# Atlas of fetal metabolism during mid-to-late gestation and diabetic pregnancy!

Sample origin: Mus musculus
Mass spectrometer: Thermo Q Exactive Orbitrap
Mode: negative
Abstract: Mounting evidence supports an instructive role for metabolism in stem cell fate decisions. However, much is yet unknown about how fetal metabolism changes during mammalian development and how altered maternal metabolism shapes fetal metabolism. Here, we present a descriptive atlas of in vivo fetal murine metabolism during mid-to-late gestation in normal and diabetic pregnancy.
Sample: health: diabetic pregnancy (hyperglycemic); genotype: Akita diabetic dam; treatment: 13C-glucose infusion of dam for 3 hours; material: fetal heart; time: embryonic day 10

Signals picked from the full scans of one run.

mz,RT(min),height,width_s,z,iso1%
360.010,9.29,9.0e4,24,-,-
194.954,9.29,8.5e4,27,-,-
689.955,9.29,7.6e4,20,-,-
706.815,9.29,7.2e4,20,-,-
336.072,9.29,7.1e4,27,-,-
624.802,9.29,6.3e4,24,-,-
96.944,9.29,6.2e4,30,-,-
364.067,9.29,6.2e4,30,-,-
293.056,9.29,5.3e4,20,-,-
229.072,9.29,5.2e4,24,-,-
194.911,9.29,5.2e4,17,-,-
133.024,9.29,4.4e4,17,-,-
387.118,9.29,4.1e4,20,-,-
133.002,9.29,4.1e4,20,-,-
133.006,9.29,3.8e4,17,-,-
362.015,9.29,3.4e4,24,-,-
722.780,9.29,3.3e4,13,-,-
176.997,9.29,3.2e4,20,-,-
613.959,9.29,2.8e4,13,-,-
809.913,9.29,2.7e4,17,-,-
828.736,9.29,2.3e4,17,-,-
200.003,9.29,2.3e4,470,-,-
213.078,9.29,2.1e4,426,-,-
185.081,9.29,2.0e4,40,-,-
236.174,9.29,1.7e4,23,-,-
515.982,9.29,1.5e4,17,-,-
96.958,9.34,2.3e5,20,-,-
96.972,9.34,1.5e5,34,-,-
454.977,9.34,1.2e5,27,1,28
96.982,9.34,1.2e5,30,-,-
364.945,9.34,1.1e5,20,-,-
71.013,9.34,1.1e5,24,-,-
238.977,9.34,1.0e5,20,-,-
269.978,9.34,8.9e4,20,-,-
250.003,9.34,7.9e4,20,-,-
601.989,9.34,6.5e4,27,-,-
96.963,9.34,5.6e4,24,-,-
203.067,9.34,5.5e4,17,-,-
428.857,9.34,5.4e4,30,-,-
526.825,9.34,4.9e4,30,-,-
730.759,9.34,4.1e4,20,-,-
460.997,9.34,3.4e4,24,-,-
552.953,9.34,3.1e4,20,-,-
572.790,9.34,3.0e4,27,-,-
352.914,9.34,2.4e4,13,-,-
538.820,9.34,2.4e4,13,-,-
78.976,9.34,2.3e4,20,-,-
418.006,9.34,1.8e4,20,-,-
132.996,9.40,2.0e5,17,-,-
262.033,9.40,1.7e5,27,1,22
265.043,9.40,1.6e5,27,-,-
132.972,9.40,1.5e5,17,-,-
172.000,9.40,1.5e5,17,-,-
534.805,9.40,1.4e5,30,-,-
133.029,9.40,1.4e5,20,-,-
182.936,9.40,1.3e5,88,-,-
133.008,9.40,1.3e5,20,-,-
96.956,9.40,1.1e5,27,-,-
182.989,9.40,1.0e5,30,-,-
196.894,9.40,1.0e5,30,-,-
96.995,9.40,9.1e4,34,-,-
504.012,9.40,8.3e4,34,-,-
632.783,9.40,8.2e4,27,-,-
630.819,9.40,5.5e4,27,-,-
458.854,9.40,5.2e4,27,-,-
236.992,9.40,4.3e4,24,-,-
374.948,9.40,3.7e4,20,-,-
272.948,9.40,3.2e4,23,-,-
367.955,9.40,3.2e4,20,-,-
436.828,9.40,3.0e4,27,-,-
474.813,9.40,2.8e4,34,-,-
615.923,9.40,2.4e4,20,-,-
476.958,9.40,2.4e4,13,-,-
166.975,9.40,2.1e4,30,-,-
387.011,9.45,2.1e5,17,1,28
352.891,9.45,1.3e5,37,-,-
131.034,9.45,1.2e5,23,-,-
190.951,9.45,1.1e5,17,-,-
412.870,9.45,9.8e4,40,-,-
292.044,9.45,9.1e4,17,-,-
454.839,9.45,7.6e4,33,-,-
532.844,9.45,6.6e4,37,-,-
484.987,9.45,5.9e4,17,-,-
293.047,9.45,5.8e4,17,-,-
262.997,9.45,5.8e4,20,-,-
288.929,9.45,5.5e4,14,-,-
390.021,9.45,5.1e4,14,-,-
330.880,9.45,5.0e4,37,-,-
118.013,9.45,4.7e4,20,-,-
137.024,9.45,4.4e4,37,-,-
232.903,9.45,4.3e4,75,-,-
574.936,9.45,3.5e4,13,-,-
728.795,9.45,3.5e4,20,-,-
428.847,9.45,3.3e4,37,-,-
414.887,9.45,2.9e4,20,-,-
276.971,9.45,2.6e4,27,-,-
119.034,9.45,2.4e4,48,-,-
249.150,9.45,2.3e4,126,-,-
308.058,9.51,1.5e5,85,-,-
198.004,9.51,1.4e5,24,-,-
406.093,9.51,1.0e5,17,-,-
377.013,9.51,9.1e4,17,-,-
402.969,9.51,7.5e4,20,-,-
434.865,9.51,6.8e4,37,-,-
394.847,9.51,5.8e4,40,-,-
406.035,9.51,5.6e4,54,-,-
146.009,9.51,5.2e4,23,-,-
216.916,9.51,4.6e4,75,-,-
212.020,9.51,4.2e4,30,-,-
272.924,9.51,3.9e4,64,-,-
126.019,9.51,3.7e4,20,-,-
535.038,9.51,3.5e4,17,-,-
312.978,9.51,3.3e4,20,-,-
160.024,9.51,3.1e4,27,-,-
256.910,9.51,2.8e4,68,-,-
417.021,9.51,2.3e4,27,-,-
518.820,9.51,2.2e4,20,-,-
114.019,9.51,1.7e4,112,-,-
189.051,9.57,2.5e5,20,-,-
182.996,9.57,1.5e5,27,1,21
426.915,9.57,9.1e4,20,-,-
336.888,9.57,7.0e4,65,-,-
411.996,9.57,5.9e4,23,-,-
356.862,9.57,4.9e4,54,-,-
304.983,9.57,4.8e4,23,-,-
330.871,9.57,4.4e4,44,-,-
207.046,9.57,3.6e4,20,-,-
378.887,9.57,3.6e4,44,-,-
422.027,9.57,3.5e4,13,-,-
379.019,9.57,3.5e4,20,-,-
221.030,9.57,3.4e4,54,-,-
207.092,9.57,2.8e4,27,-,-
241.218,9.57,2.3e4,173,-,-
434.851,9.57,2.2e4,68,-,-
519.191,9.57,2.2e4,13,-,-
117.055,9.57,1.8e4,159,-,-
415.037,9.62,2.2e5,20,1,14
258.978,9.62,1.9e5,20,-,-
570.065,9.62,1.8e5,20,-,-
423.023,9.62,1.7e5,17,1,18
289.116,9.62,1.4e5,17,-,-
282.021,9.62,1.2e5,17,2,33
198.918,9.62,1.1e5,78,-,-
361.009,9.62,9.9e4,17,-,-
356.955,9.62,9.8e4,20,-,-
467.000,9.62,9.7e4,13,-,-
328.938,9.62,9.2e4,20,-,-
128.984,9.62,5.8e4,17,-,-
232.894,9.62,5.3e4,61,-,-
374.077,9.62,5.1e4,23,-,-
364.959,9.62,4.4e4,24,-,-
358.887,9.62,3.7e4,51,-,-
663.025,9.62,3.6e4,17,-,-
285.031,9.62,3.5e4,13,-,-
387.093,9.62,3.2e4,17,-,-
782.984,9.62,3.1e4,13,-,-
587.031,9.62,3.1e4,13,-,-
283.024,9.62,3.0e4,17,-,-
280.910,9.62,2.1e4,48,-,-
181.014,9.68,3.3e5,20,-,-
152.001,9.68,1.9e5,20,-,-
391.027,9.68,1.4e5,20,-,-
346.948,9.68,1.3e5,27,-,-
280.982,9.68,7.7e4,20,-,-
326.974,9.68,7.4e4,24,-,-
293.970,9.68,7.3e4,23,-,-
390.955,9.68,5.8e4,24,-,-
203.019,9.68,5.7e4,20,-,-
228.997,9.68,5.2e4,31,-,-
685.008,9.68,3.9e4,13,-,-
424.951,9.68,3.6e4,20,-,-
154.981,9.68,2.8e4,20,-,-
135.007,9.68,2.7e4,31,-,-
211.001,9.68,2.7e4,13,-,-
450.829,9.68,1.9e4,20,-,-
352.852,9.68,1.8e4,44,-,-
358.960,9.68,1.8e4,13,-,-
184.927,9.68,1.7e4,175,-,-
402.995,9.73,1.5e5,20,-,-
263.476,9.73,1.3e5,24,2,24
201.981,9.73,1.2e5,20,-,-
197.020,9.73,7.7e4,20,-,-
603.966,9.73,6.5e4,20,-,-
135.024,9.73,4.0e4,24,-,-
95.024,9.73,3.9e4,24,-,-
176.019,9.73,3.8e4,17,-,-
625.936,9.73,3.6e4,24,-,-
723.913,9.73,3.3e4,24,-,-
500.973,9.73,2.6e4,13,-,-
222.016,9.73,2.1e4,48,-,-
407.011,9.73,2.1e4,13,-,-
352.862,9.73,1.3e4,27,-,-
527.958,9.79,2.2e5,24,1,28
314.881,9.79,8.6e4,47,-,-
317.099,9.79,8.5e4,17,-,-
154.998,9.79,7.9e4,24,-,-
425.081,9.79,7.4e4,20,-,-
426.023,9.79,6.2e4,27,-,-
460.028,9.79,6.1e4,20,-,-
138.030,9.79,6.0e4,20,-,-
319.044,9.79,5.9e4,34,-,-
536.070,9.79,5.9e4,17,-,-
135.070,9.79,5.8e4,20,-,-
415.076,9.79,5.4e4,17,-,-
182.021,9.79,4.7e4,27,-,-
134.987,9.79,4.6e4,34,-,-
135.046,9.79,4.4e4,27,-,-
310.989,9.79,3.6e4,31,-,-
388.966,9.79,3.4e4,31,-,-
365.061,9.79,2.9e4,14,-,-
231.087,9.79,2.5e4,17,-,-
508.999,9.79,2.5e4,14,-,-
178.903,9.79,2.1e4,78,-,-
236.874,9.79,1.7e4,38,-,-
198.988,9.84,2.5e5,20,1,9
132.029,9.84,2.2e5,24,-,-
176.039,9.84,2.0e5,20,-,-
182.897,9.84,1.2e5,20,-,-
182.991,9.84,1.1e5,61,-,-
177.042,9.84,8.2e4,20,-,-
273.014,9.84,6.1e4,17,-,-
182.940,9.84,5.5e4,17,-,-
210.004,9.84,4.2e4,24,-,-
164.986,9.84,3.4e4,20,-,-
134.036,9.84,2.8e4,14,-,-
178.046,9.84,2.6e4,14,-,-
647.917,9.84,2.3e4,21,-,-
200.943,9.84,2.1e4,48,-,-
135.040,9.84,1.9e4,24,-,-
213.007,9.84,1.9e4,17,-,-
94.955,9.84,1.9e4,41,-,-
332.891,9.84,1.7e4,37,-,-
262.033,9.91,3.5e5,17,1,22
184.985,9.91,1.9e5,21,1,11
182.956,9.91,1.1e5,149,-,-
363.020,9.91,1.0e5,21,-,-
378.982,9.91,9.8e4,17,-,-
360.010,9.91,8.7e4,21,-,-
454.977,9.91,7.7e4,17,-,-
155.009,9.91,7.2e4,21,-,-
476.959,9.91,6.3e4,21,-,-
194.906,9.91,6.1e4,31,-,-
416.967,9.91,6.1e4,17,-,-
467.045,9.91,6.0e4,17,-,-
187.995,9.91,5.2e4,21,-,-
160.961,9.91,4.6e4,17,-,-
742.070,9.91,2.9e4,14,-,-
262.963,9.91,2.8e4,14,-,-
222.008,9.91,2.6e4,14,-,-
373.101,9.91,2.6e4,14,-,-
179.010,9.91,2.4e4,38,-,-
396.855,9.91,1.8e4,41,-,-
173.045,9.91,1.6e4,21,-,-
385.002,9.91,1.5e4,14,-,-
93.017,9.91,1.4e4,337,-,-
250.011,9.91,1.4e4,31,-,-
201.136,9.96,1.2e5,24,-,-
182.988,9.96,9.7e4,38,-,-
215.056,9.96,6.2e4,21,-,-
241.060,9.96,5.2e4,31,-,-
182.981,9.96,4.3e4,156,-,-
184.933,9.96,4.2e4,95,-,-
276.896,9.96,4.0e4,62,-,-
337.000,9.96,3.7e4,17,-,-
181.025,9.96,3.4e4,61,-,-
230.997,9.96,3.2e4,21,-,-
281.005,9.96,2.7e4,17,-,-
251.041,9.96,2.1e4,28,-,-
229.072,9.96,2.0e4,35,-,-
274.141,10.02,1.4e5,21,-,-
154.974,10.02,1.2e5,17,-,-
285.073,10.02,1.1e5,17,-,-
225.015,10.02,1.0e5,24,-,-
209.019,10.02,8.2e4,51,-,-
349.055,10.02,6.7e4,28,-,-
208.025,10.02,4.9e4,21,-,-
302.148,10.02,4.2e4,17,-,-
311.062,10.02,3.1e4,21,-,-
461.029,10.02,2.7e4,24,-,-
223.024,10.02,2.5e4,21,-,-
372.118,10.02,2.3e4,13,-,-
175.946,10.02,2.2e4,61,-,-
94.969,10.02,1.9e4,84,-,-
206.021,10.02,1.8e4,61,-,-
125.024,10.02,1.6e4,21,-,-
164.035,10.02,1.4e4,14,-,-
179.020,10.02,1.3e4,28,-,-
188.020,10.02,1.3e4,24,-,-
326.981,10.08,1.4e5,17,-,-
234.914,10.08,7.4e4,38,-,-
118.998,10.08,6.6e4,31,-,-
281.071,10.08,5.4e4,21,-,-
180.952,10.08,5.2e4,82,-,-
312.892,10.08,4.4e4,31,-,-
165.030,10.08,4.4e4,24,-,-
220.900,10.08,4.3e4,55,-,-
149.008,10.08,3.7e4,28,-,-
111.019,10.08,3.5e4,34,-,-
134.925,10.08,2.4e4,85,-,-
170.009,10.08,2.3e4,21,-,-
232.953,10.08,2.1e4,14,-,-
234.926,10.08,1.6e4,41,-,-
224.031,10.08,1.5e4,17,-,-
172.025,10.08,1.4e4,21,-,-
252.925,10.13,1.9e5,34,-,-
387.046,10.13,9.7e4,17,-,-
136.949,10.13,8.6e4,82,-,-
136.014,10.13,6.4e4,24,-,-
330.902,10.13,6.3e4,31,-,-
238.911,10.13,6.1e4,55,-,-
224.020,10.13,3.9e4,24,-,-
428.017,10.13,3.1e4,48,-,-
294.906,10.13,2.9e4,51,-,-
238.898,10.13,2.8e4,41,-,-
223.000,10.13,2.7e4,27,-,-
253.924,10.13,2.1e4,24,-,-
260.125,10.13,2.1e4,14,-,-
402.012,10.13,2.1e4,17,-,-
145.013,10.13,2.1e4,14,-,-
167.944,10.13,2.0e4,34,-,-
166.957,10.13,1.9e4,34,-,-
358.870,10.13,1.9e4,38,-,-
316.888,10.13,1.7e4,34,-,-
254.920,10.13,1.7e4,17,-,-
276.867,10.13,1.6e4,17,-,-
230.905,10.13,1.5e4,41,-,-
294.868,10.13,1.4e4,21,-,-
190.035,10.19,3.3e5,17,-,-
146.045,10.19,3.3e5,17,1,6
118.951,10.19,1.8e5,85,-,-
182.009,10.19,1.7e5,28,-,-
271.058,10.19,1.7e5,17,-,-
172.957,10.19,1.7e5,28,-,-
288.084,10.19,1.7e5,17,-,-
158.943,10.19,1.3e5,41,-,-
136.961,10.19,9.9e4,81,-,-
192.919,10.19,6.3e4,41,-,-
196.929,10.19,6.0e4,41,-,-
176.941,10.19,5.7e4,31,-,-
224.916,10.19,5.2e4,31,-,-
217.072,10.19,4.8e4,21,-,-
260.893,10.19,4.1e4,41,-,-
188.939,10.19,4.0e4,28,-,-
254.876,10.19,3.2e4,48,-,-
213.015,10.19,2.9e4,34,-,-
278.921,10.19,2.8e4,48,-,-
210.992,10.19,2.7e4,17,-,-
144.029,10.19,2.4e4,17,-,-
247.083,10.19,2.3e4,21,-,-
222.915,10.19,2.3e4,27,-,-
214.939,10.19,2.2e4,41,-,-
245.067,10.19,2.2e4,21,-,-
258.892,10.19,1.9e4,21,-,-
180.004,10.19,1.9e4,21,-,-
154.947,10.19,1.8e4,31,-,-
274.907,10.19,1.8e4,21,-,-
338.888,10.19,1.8e4,31,-,-
233.031,10.19,1.8e4,27,-,-
240.890,10.19,1.7e4,24,-,-
184.061,10.19,1.7e4,51,-,-
219.015,10.19,1.7e4,14,-,-
278.891,10.19,1.6e4,21,-,-
380.870,10.19,1.6e4,28,-,-
249.016,10.19,1.6e4,27,-,-
180.958,10.19,1.5e4,14,-,-
173.957,10.19,1.5e4,21,-,-
336.899,10.19,1.5e4,17,-,-
313.035,10.19,1.5e4,31,-,-
91.030,10.19,1.5e4,252,-,-
260.911,10.19,1.5e4,34,-,-
206.950,10.19,1.4e4,14,-,-
300.903,10.19,1.4e4,21,-,-
338.067,10.25,1.8e5,17,1,10
307.152,10.25,9.6e4,27,1,15
168.981,10.25,9.0e4,31,-,-
152.926,10.25,8.8e4,82,-,-
286.014,10.25,4.2e4,48,-,-
154.014,10.25,3.4e4,17,-,-
195.008,10.25,3.3e4,14,-,-
356.899,10.25,3.2e4,41,-,-
184.951,10.25,3.0e4,14,-,-
121.003,10.25,2.5e4,14,-,-
535.085,10.25,2.4e4,14,-,-
206.032,10.25,2.3e4,24,-,-
276.932,10.25,2.1e4,35,-,-
236.922,10.25,1.9e4,17,-,-
259.014,10.25,1.9e4,14,-,-
140.071,10.25,1.8e4,237,-,-
166.066,10.25,1.6e4,337,-,-
204.913,10.25,1.6e4,14,-,-
145.949,10.25,1.5e4,38,-,-
134.972,10.25,1.2e4,17,-,-
262.954,10.31,3.2e5,21,-,-
156.004,10.31,2.7e5,21,-,-
209.030,10.31,2.1e5,27,-,-
236.024,10.31,1.1e5,17,-,-
340.931,10.31,9.8e4,17,-,-
165.040,10.31,7.8e4,24,-,-
112.014,10.31,7.2e4,21,-,-
313.005,10.31,4.8e4,27,-,-
